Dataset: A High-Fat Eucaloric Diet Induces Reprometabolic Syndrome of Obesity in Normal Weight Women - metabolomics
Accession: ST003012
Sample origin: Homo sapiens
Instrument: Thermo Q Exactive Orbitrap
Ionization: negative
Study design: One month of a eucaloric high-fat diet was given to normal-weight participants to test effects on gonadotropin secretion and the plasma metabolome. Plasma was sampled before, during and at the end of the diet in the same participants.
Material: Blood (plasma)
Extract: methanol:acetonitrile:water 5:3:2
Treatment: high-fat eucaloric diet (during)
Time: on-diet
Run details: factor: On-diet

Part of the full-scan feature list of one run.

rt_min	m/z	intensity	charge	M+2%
0.63	167.043	2.5e5	-	-
0.63	203.020	2.3e5	-	-
0.63	243.039	1.4e5	-	-
0.63	292.059	7.4e4	-	-
0.63	274.141	3.8e4	-	-
0.64	432.059	3.8e5	1	-
0.64	304.071	3.1e5	-	-
0.64	313.113	3.0e5	-	-
0.64	120.011	1.7e5	-	-
0.64	146.058	1.7e5	-	-
0.64	271.068	7.4e4	-	-
0.64	265.021	6.0e4	-	-
0.64	249.021	4.6e4	-	-
0.64	144.029	3.6e4	-	-
0.64	272.087	3.6e4	-	-
0.64	186.038	3.6e4	-	-
0.64	254.088	3.7e5	-	-
0.64	159.029	3.1e5	-	-
0.64	175.024	2.9e5	-	-
0.64	95.012	2.8e5	-	-
0.64	130.050	2.7e5	-	-
0.64	269.088	2.4e5	-	-
0.64	213.017	2.3e5	-	-
0.64	125.023	2.3e5	-	-
0.64	323.110	2.2e5	-	-
0.64	193.035	2.1e5	-	-
0.64	141.018	1.5e5	-	-
0.64	299.098	1.4e5	-	-
0.64	99.007	1.4e5	-	-
0.64	247.023	1.3e5	-	-
0.64	237.061	1.3e5	-	-
0.64	222.062	1.2e5	-	-
0.64	213.049	9.1e4	-	-
0.64	310.115	9.1e4	-	-
0.64	347.108	8.0e4	-	-
0.64	300.076	7.8e4	-	-
0.64	147.029	6.9e4	-	-
0.64	226.057	6.4e4	-	-
0.64	344.075	6.3e4	-	-
0.64	107.034	5.9e4	-	-
0.64	168.066	5.3e4	-	-
0.64	296.099	5.3e4	-	-
0.64	316.117	5.1e4	-	-
0.64	342.140	4.6e4	-	-
0.64	287.086	4.1e4	-	-
0.64	207.051	3.6e4	-	-
0.64	255.072	3.5e4	-	-
0.64	98.954	2.4e4	-	-
0.64	546.041	1.8e4	-	-
0.65	117.018	2.8e5	-	-
0.65	358.115	2.7e5	-	-
0.65	144.065	2.0e5	-	-
0.65	307.115	1.4e5	-	-
0.65	357.104	1.2e5	-	-
0.65	218.067	6.8e4	-	-
0.65	321.081	6.6e4	-	-
0.65	324.130	6.6e4	-	-
0.65	99.044	5.5e4	-	-
0.65	254.044	4.7e4	-	-
0.65	296.992	3.7e4	-	-
0.65	353.561	3.6e4	-	-
0.65	217.048	3.6e4	-	-
0.65	180.033	3.5e4	-	-
0.65	182.074	3.4e4	-	-
0.65	164.038	3.3e4	-	-
0.65	464.058	3.1e4	-	-
0.65	102.055	2.9e5	-	-
0.65	151.060	1.5e5	-	-
0.65	201.038	1.1e5	-	-
0.65	83.012	1.0e5	-	-
0.65	261.059	9.5e4	-	-
0.65	282.120	8.7e4	-	-
0.65	157.036	7.3e4	-	-
0.65	355.136	7.3e4	-	-
0.65	97.028	6.8e4	-	-
0.65	341.109	5.6e4	-	-
0.65	134.060	5.4e4	-	-
0.65	200.054	4.1e4	-	-
0.66	367.106	3.4e5	-	-
0.66	72.992	3.2e5	-	-
0.66	206.103	2.3e5	-	-
0.66	153.016	1.6e5	-	-
0.66	340.162	1.6e5	-	-
0.66	176.092	1.1e5	-	-
0.66	306.167	1.0e5	-	-
0.66	381.102	1.0e5	-	-
0.66	188.103	8.8e4	-	-
0.66	158.949	7.0e4	-	-
0.66	164.895	6.5e4	-	-
0.66	152.046	6.3e4	-	-
0.66	366.109	6.2e4	-	-
0.66	132.065	5.9e4	-	-
0.66	261.979	5.5e4	-	-
0.66	109.028	5.1e4	-	-
0.66	242.052	3.7e4	-	-
0.66	162.076	2.7e4	-	-
0.66	168.040	2.6e4	-	-
0.66	139.000	2.6e4	-	-
0.66	151.039	2.9e5	-	-
0.66	199.037	1.7e5	-	-
